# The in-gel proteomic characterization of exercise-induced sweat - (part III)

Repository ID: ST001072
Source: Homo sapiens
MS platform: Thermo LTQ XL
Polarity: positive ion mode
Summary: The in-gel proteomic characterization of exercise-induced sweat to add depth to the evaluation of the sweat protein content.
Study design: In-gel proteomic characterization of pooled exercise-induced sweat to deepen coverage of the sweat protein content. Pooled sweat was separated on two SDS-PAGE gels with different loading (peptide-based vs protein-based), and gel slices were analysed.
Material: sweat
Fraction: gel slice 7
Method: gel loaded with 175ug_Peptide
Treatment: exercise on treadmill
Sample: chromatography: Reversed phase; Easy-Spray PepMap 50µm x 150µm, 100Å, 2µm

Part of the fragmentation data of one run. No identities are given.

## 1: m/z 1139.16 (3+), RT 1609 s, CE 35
[513.33, 46.4],
[805.33, 14.7],
[1041.14, 13.6],
[1046.92, 100.0],
[1100.27, 21.8],
[1121.66, 10.1],
[1306.10, 52.4],
[1306.85, 76.8],
[1313.34, 18.2],
[1341.92, 25.3],
[1385.13, 22.0],
[1385.90, 21.6],
[1420.90, 17.0],
[1452.36, 50.9]

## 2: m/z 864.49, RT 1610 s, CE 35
[708.40, 79.3],
[749.86, 8.0],
[794.50, 10.7],
[795.23, 8.5],
[802.47, 8.1],
[803.73, 8.6],
[804.55, 44.1],
[819.97, 8.3],
[820.59, 30.4],
[828.05, 10.3],
[834.13, 7.3],
[845.97, 31.7],
[846.62, 100.0],
[847.53, 9.0]

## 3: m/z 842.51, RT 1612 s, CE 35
[255.20, 11.3],
[272.15, 17.6],
[436.12, 51.3],
[454.28, 21.2],
[472.35, 13.1],
[535.22, 25.3],
[553.27, 25.5],
[571.36, 12.2],
[798.54, 73.3],
[806.54, 10.9],
[812.56, 26.5],
[823.88, 27.5],
[824.53, 100.0],
[825.51, 19.1]

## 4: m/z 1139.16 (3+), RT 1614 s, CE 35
[513.36, 38.8],
[805.41, 10.2],
[1041.03, 11.1],
[1046.83, 100.0],
[1100.17, 11.0],
[1305.96, 50.1],
[1306.83, 48.0],
[1313.21, 14.4],
[1313.96, 9.4],
[1341.88, 18.0],
[1385.54, 20.0],
[1421.35, 11.0],
[1452.41, 33.9],
[1453.29, 14.5]

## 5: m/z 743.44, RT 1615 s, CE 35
[255.25, 21.8],
[272.17, 10.0],
[320.25, 16.2],
[337.18, 8.3],
[436.22, 19.6],
[454.44, 9.5],
[629.01, 27.6],
[696.97, 9.3],
[699.49, 45.3],
[706.91, 21.2],
[707.83, 11.9],
[724.84, 53.4],
[725.56, 100.0],
[726.58, 11.9]

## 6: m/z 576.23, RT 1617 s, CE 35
[227.11, 16.9],
[298.09, 42.1],
[413.33, 23.6],
[461.20, 29.9],
[487.23, 17.3],
[504.29, 15.3],
[530.00, 11.1],
[531.16, 12.9],
[539.98, 16.5],
[548.18, 25.9],
[557.24, 15.7],
[558.13, 100.0],
[559.05, 14.9],
[566.53, 10.2]

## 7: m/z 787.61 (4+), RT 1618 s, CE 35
[513.32, 60.6],
[672.82, 21.4],
[716.17, 22.4],
[750.90, 15.1],
[769.15, 68.8],
[770.33, 14.7],
[873.11, 14.0],
[874.54, 100.0],
[879.47, 29.7],
[897.94, 19.5],
[927.24, 26.3],
[950.78, 15.8],
[974.53, 29.2],
[1054.74, 35.1]

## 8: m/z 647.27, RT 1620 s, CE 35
[227.01, 18.9],
[298.14, 38.3],
[369.20, 33.8],
[421.23, 27.2],
[484.24, 50.8],
[504.21, 16.5],
[532.21, 39.2],
[532.96, 28.8],
[576.22, 16.2],
[602.41, 33.3],
[611.12, 27.3],
[627.94, 18.1],
[628.82, 100.0],
[629.46, 61.6]

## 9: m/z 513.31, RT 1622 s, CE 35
[155.01, 10.3],
[175.05, 30.6],
[255.08, 8.3],
[268.13, 30.0],
[311.15, 32.1],
[339.11, 38.3],
[356.21, 12.7],
[451.29, 8.1],
[453.30, 32.2],
[477.07, 6.9],
[478.36, 10.0],
[479.36, 17.3],
[495.24, 80.6],
[496.27, 100.0]

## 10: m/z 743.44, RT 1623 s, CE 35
[255.10, 23.8],
[272.16, 13.1],
[320.22, 17.8],
[337.06, 15.1],
[454.35, 11.5],
[472.17, 12.5],
[628.84, 34.1],
[697.15, 12.0],
[699.40, 48.3],
[707.36, 12.7],
[713.39, 12.4],
[724.85, 75.9],
[725.48, 100.0],
[726.33, 26.1]

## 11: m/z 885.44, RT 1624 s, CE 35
[496.29, 2.9],
[513.36, 100.0],
[628.41, 3.1],
[770.73, 4.4],
[825.26, 2.3],
[838.71, 2.8],
[849.37, 2.7],
[865.83, 2.3],
[866.91, 9.4],
[867.72, 8.8]

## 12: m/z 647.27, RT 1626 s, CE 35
[298.14, 26.8],
[369.12, 30.2],
[421.13, 27.7],
[484.17, 50.0],
[531.50, 17.6],
[532.62, 50.1],
[558.26, 17.6],
[602.32, 28.0],
[611.12, 38.9],
[619.03, 19.1],
[626.77, 14.9],
[628.81, 100.0],
[629.44, 49.3],
[630.18, 29.3]
